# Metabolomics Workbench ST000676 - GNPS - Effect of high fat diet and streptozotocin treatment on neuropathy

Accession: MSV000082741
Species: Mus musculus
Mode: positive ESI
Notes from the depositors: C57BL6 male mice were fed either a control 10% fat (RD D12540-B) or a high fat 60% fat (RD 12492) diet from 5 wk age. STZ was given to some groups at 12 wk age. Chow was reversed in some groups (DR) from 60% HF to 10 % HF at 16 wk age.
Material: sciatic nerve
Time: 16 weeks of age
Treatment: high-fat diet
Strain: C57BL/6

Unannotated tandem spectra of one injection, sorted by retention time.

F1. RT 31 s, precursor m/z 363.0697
114.894:6 136.940:100 303.050:30 363.073:22

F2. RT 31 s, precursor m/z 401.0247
78.957:5 112.897:8 114.893:4 136.940:44 160.898:6 175.033:6 176.874:6 303.048:17 303.062:4 303.102:16 319.098:57 327.163:4 341.002:31 341.133:4 345.046:5 357.115:17 365.313:5 401.023:100

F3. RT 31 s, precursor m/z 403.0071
119.049:5 176.875:100 176.996:9 265.084:7 283.108:6 299.065:5 305.106:5 321.136:8 325.098:6 325.143:7 341.009:14 341.075:37 343.113:4 343.130:8 362.064:16 384.976:4 385.044:21 385.141:4

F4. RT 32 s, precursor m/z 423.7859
144.925:10 196.866:64 214.114:18 322.095:15 323.040:45 363.072:60 364.065:100 383.012:25

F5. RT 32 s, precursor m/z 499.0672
112.896:13 425.134:100 499.066:30

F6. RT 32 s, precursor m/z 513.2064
287.076:68 287.157:13 437.193:22 453.164:100 455.165:42 513.200:34

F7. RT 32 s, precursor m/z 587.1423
112.896:20 173.076:4 361.006:100 361.093:3 361.129:8 361.158:4 361.185:9 437.194:4 453.166:22 455.160:3 455.189:3 482.994:3 524.944:13 527.101:9 529.177:6 542.946:6 546.170:3 587.135:20

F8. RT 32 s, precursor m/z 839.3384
425.134:62 453.164:100 839.333:13

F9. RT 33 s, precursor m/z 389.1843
79.052:2 93.072:2 94.075:2 105.070:19 106.074:15 107.077:5 121.065:3 122.066:2 129.054:2 130.058:2 162.901:5 162.974:3 267.118:5 268.129:4 347.095:2 348.095:2 357.137:3 389.186:100

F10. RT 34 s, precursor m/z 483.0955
69.046:15 97.081:6 119.086:8 135.079:6 151.074:8 353.002:6 363.057:5 363.064:11 409.148:29 415.208:18 422.985:5 423.026:5 423.079:43 425.135:100 441.080:9 463.203:7 466.175:9 483.089:16

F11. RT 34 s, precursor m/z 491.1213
119.084:4 162.955:5 162.967:4 192.970:6 357.043:6 357.079:3 369.075:10 376.853:2 409.162:68 409.186:8 416.217:2 431.144:6 453.168:2 474.209:4 474.231:2 474.249:2 491.120:100

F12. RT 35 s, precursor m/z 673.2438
259.165:7 259.194:20 259.207:6 355.124:5 409.161:23 425.132:100 432.247:5 437.191:58 438.207:5 453.158:19 453.174:6 454.168:5 455.164:11 581.222:6 613.156:9 641.244:5 641.270:10 673.247:45

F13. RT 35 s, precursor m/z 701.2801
437.190:45 453.165:100 475.145:2 701.277:35

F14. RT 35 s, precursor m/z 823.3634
409.162:24 437.194:100 823.363:34

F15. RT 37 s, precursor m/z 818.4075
119.086:9 135.081:2 281.138:5 387.180:27 404.205:19 415.211:100 432.237:59 818.409:39

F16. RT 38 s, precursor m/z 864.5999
119.088:21 133.067:17 297.130:18 415.211:100 416.215:96 417.219:76 432.199:17 432.235:59 433.239:62 434.246:41 438.196:17 449.231:30 450.159:19 450.221:28 450.275:24 453.170:40 478.174:20 689.637:47

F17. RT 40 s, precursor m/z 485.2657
59.062:1 71.062:31 133.089:2 151.095:1 283.183:2 325.114:1 450.316:3 450.363:1 468.352:4 468.376:1 485.265:100

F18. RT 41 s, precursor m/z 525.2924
111.056:4 111.092:95 119.089:5 283.164:2 415.216:7 525.294:100

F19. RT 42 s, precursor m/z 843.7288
415.208:7 429.186:3 429.207:8 432.231:14 437.182:11 453.168:100 454.159:3 455.139:9 455.163:17 456.154:10 456.179:12 456.191:3 457.171:28 657.585:6 658.572:5 689.634:35 689.670:5 784.037:7

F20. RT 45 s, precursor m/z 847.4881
119.086:13 120.089:4 135.081:4 281.138:8 282.141:4 295.117:2 415.210:100 416.215:97 432.236:40 433.241:41

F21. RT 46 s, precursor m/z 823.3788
409.172:16 437.192:100 823.376:52

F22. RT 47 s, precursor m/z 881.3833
453.167:25 467.181:100 881.379:40

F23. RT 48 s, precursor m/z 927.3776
453.157:17 513.177:100 867.356:59 927.378:87

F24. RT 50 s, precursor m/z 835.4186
287.147:3 420.210:4 421.218:100 437.190:25 835.412:70

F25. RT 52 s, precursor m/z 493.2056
97.076:2 165.029:2 175.017:5 275.063:2 321.037:2 331.129:21 339.041:2 369.184:2 377.091:8 387.192:13 395.102:30 433.154:18 437.147:4 448.202:2 451.162:87 493.211:100

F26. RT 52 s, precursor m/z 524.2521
331.129:9 377.090:4 387.192:7 395.100:15 433.154:7 451.164:100 507.226:9 524.256:22

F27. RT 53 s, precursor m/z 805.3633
391.180:15 437.192:100 805.365:49

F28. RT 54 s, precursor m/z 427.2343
59.063:22 119.087:5 133.085:1 177.108:1 244.872:1 283.168:1 284.181:2 409.310:1 410.320:4 427.235:100

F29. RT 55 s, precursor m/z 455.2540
59.063:27 453.720:1 455.252:100

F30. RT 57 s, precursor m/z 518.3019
103.085:2 104.074:2 104.108:3 119.086:34 129.059:3 135.080:8 165.075:2 184.071:7 281.137:9 297.131:5 377.094:2 415.211:100 421.342:5 445.174:3 501.221:16 501.284:69

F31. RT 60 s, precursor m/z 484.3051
88.113:32 89.061:1 100.114:1 133.086:1 177.109:1 251.121:1 327.202:5 416.209:1 425.214:1 467.357:2 484.302:100

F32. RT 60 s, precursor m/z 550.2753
105.070:6 119.051:4 265.102:4 265.114:3 272.257:5 279.169:2 361.273:5 385.154:2 385.172:4 399.175:7 477.170:4 490.063:1 494.181:6 505.225:25 533.187:2 533.247:11 533.316:2 550.276:100

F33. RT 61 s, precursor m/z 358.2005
59.064:7 91.057:6 149.024:13 193.124:5 205.087:8 229.039:4 256.963:11 281.208:5 281.250:5 299.268:2 309.208:4 309.244:3 313.143:23 340.025:2 341.094:51 341.219:4 341.241:2 358.200:100

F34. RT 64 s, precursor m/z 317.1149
83.085:2 142.134:2 151.111:2 176.150:3 189.161:2 213.239:3 236.241:3 246.231:7 254.254:4 256.970:4 257.264:2 264.239:9 281.249:12 282.251:70 299.253:6 299.268:3 300.261:47 317.115:100

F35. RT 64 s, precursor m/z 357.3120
59.062:100 88.114:4 119.086:10 133.061:4 163.148:2 190.129:3 227.047:7 228.049:11 234.892:3 256.971:11 283.107:15 284.114:29 322.198:8 339.180:11 340.171:32 340.192:30 340.354:5 357.315:100

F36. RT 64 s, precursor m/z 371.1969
59.063:86 119.084:4 157.100:2 185.134:4 201.125:2 203.145:3 268.263:9 268.975:2 315.141:4 371.197:100

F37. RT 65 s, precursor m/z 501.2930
59.063:14 87.090:1 88.112:1 115.086:1 119.087:7 133.095:1 156.139:1 281.147:2 343.221:1 415.211:13 419.182:22 419.218:4 441.024:1 456.277:6 456.858:2 501.292:100

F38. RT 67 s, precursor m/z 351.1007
73.074:5 119.086:6 123.044:9 133.064:15 159.118:7 193.065:5 201.119:5 201.131:16 244.934:13 263.193:22 277.083:33 319.201:10 319.225:100 332.857:14 333.290:10 334.183:11

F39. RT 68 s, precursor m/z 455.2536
59.063:35 313.237:2 314.238:3 314.252:1 395.149:2 455.251:100

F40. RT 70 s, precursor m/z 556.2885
177.107:4 180.139:3 228.136:4 257.137:41 266.154:6 273.131:16 336.151:5 371.230:20 380.144:27 397.150:9 398.157:15 414.154:8 415.271:13 496.171:10 496.285:5 522.283:16 539.409:5 556.285:100

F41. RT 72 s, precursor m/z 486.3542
71.060:2 88.113:37 102.130:1 119.084:3 133.062:3 299.162:1 335.185:3 399.245:6 427.236:2 441.227:5 451.236:1 469.235:2 469.255:6 486.355:100

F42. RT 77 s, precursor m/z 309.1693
105.067:4 133.064:100 141.089:7 151.079:4 159.077:9 159.115:28 172.084:4 187.106:6 193.117:12 201.093:14 231.102:83 236.171:10 249.102:7 249.114:42 273.190:5 291.000:5 291.154:6 292.257:18

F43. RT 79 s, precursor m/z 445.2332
59.062:19 301.146:6 316.181:1 348.323:2 363.187:2 400.199:1 410.229:1 428.299:2 445.237:100

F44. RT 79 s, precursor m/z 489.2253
59.062:24 74.097:3 119.084:7 120.089:4 133.065:6 134.066:3 134.074:2 135.078:3 249.109:10 250.113:8 282.141:2 309.173:2 415.211:6 416.216:11 426.230:3 431.172:4 472.278:24 489.228:100

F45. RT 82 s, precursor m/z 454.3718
88.116:1 89.062:6 119.088:1 133.084:9 155.176:1 177.114:8 195.123:2 239.149:1 283.174:45 287.161:2 301.149:1 307.232:1 311.259:3 413.259:3 413.276:3 419.246:2 437.350:36 454.369:100

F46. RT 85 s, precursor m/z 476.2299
133.086:2 357.190:3 375.104:4 375.130:2 431.173:100 459.282:5 459.337:2 476.229:61

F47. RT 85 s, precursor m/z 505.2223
59.062:20 88.112:1 191.178:1 301.140:1 364.291:3 371.177:3 399.162:1 469.280:3 487.283:4 488.206:16 488.358:4 505.218:100

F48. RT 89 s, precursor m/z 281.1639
121.027:2 122.032:5 123.033:3 149.023:51 150.027:74 151.028:100 205.085:5 206.089:9 207.091:18 263.246:3 281.165:36

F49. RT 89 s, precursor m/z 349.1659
59.065:2 71.060:2 133.093:2 267.164:58 285.171:6 289.152:2 291.162:3 296.904:2 296.915:3 308.185:6 314.233:2 314.275:6 331.262:3 331.953:4 349.168:100

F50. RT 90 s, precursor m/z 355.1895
59.062:19 88.115:5 119.087:19 143.087:5 144.096:8 149.022:23 159.112:34 171.115:5 187.114:5 188.111:5 205.116:18 221.124:19 251.194:8 263.194:6 273.180:89 279.153:17 323.267:9 355.186:100

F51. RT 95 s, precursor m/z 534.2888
88.110:1 104.108:2 162.957:1 263.232:1 355.278:1 439.117:1 439.338:1 475.218:11 478.254:2 489.232:1 517.213:1 534.292:100

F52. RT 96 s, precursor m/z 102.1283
60.047:100 60.083:20 102.128:83

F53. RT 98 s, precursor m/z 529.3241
59.063:7 388.288:16 470.293:7 473.166:1 511.312:1 512.325:6 529.320:100

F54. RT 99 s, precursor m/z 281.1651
121.027:3 122.033:4 123.035:3 149.022:51 150.025:82 151.027:100 198.082:2 205.085:3 206.091:9 207.088:16 281.165:27

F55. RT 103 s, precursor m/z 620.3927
59.068:3 88.112:20 104.105:4 238.255:2 321.211:4 439.187:12 445.212:11 457.187:10 457.208:7 500.251:6 501.221:10 501.247:5 504.274:26 560.293:21 560.321:7 567.323:3 603.345:6 620.392:100

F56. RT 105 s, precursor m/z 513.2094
133.086:4 177.111:2 250.984:11 327.199:10 328.204:10 457.149:100 495.392:2 496.392:7 513.212:57

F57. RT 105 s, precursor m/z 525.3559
104.109:2 111.095:1 184.072:14 185.073:6 186.076:6 187.086:2 339.287:6 340.296:4 464.216:2 465.308:1 467.151:2 480.295:3 480.335:3 482.242:2 484.160:1 507.296:1 507.358:4 525.363:100

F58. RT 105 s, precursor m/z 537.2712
59.063:46 60.067:12 165.029:15 183.041:25 229.002:63 380.103:13 435.163:82 436.169:98 436.187:48 436.288:11 437.188:11 477.231:23 477.271:9 478.189:9 478.218:27 491.229:17 492.234:100 495.235:12

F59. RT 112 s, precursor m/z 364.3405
81.067:2 86.074:3 89.066:7 97.069:3 133.086:1 151.088:2 151.095:8 156.138:19 235.052:1 251.046:8 252.048:8 323.168:12 329.207:16 329.245:5 347.169:2 347.189:5 364.341:100

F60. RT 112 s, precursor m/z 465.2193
119.087:7 131.082:4 165.036:3 167.062:2 197.069:9 220.126:23 223.150:9 225.069:6 235.148:100 237.163:19 259.014:5 281.107:8 301.152:3 313.123:3 313.143:12 331.144:49 447.404:3 465.226:40
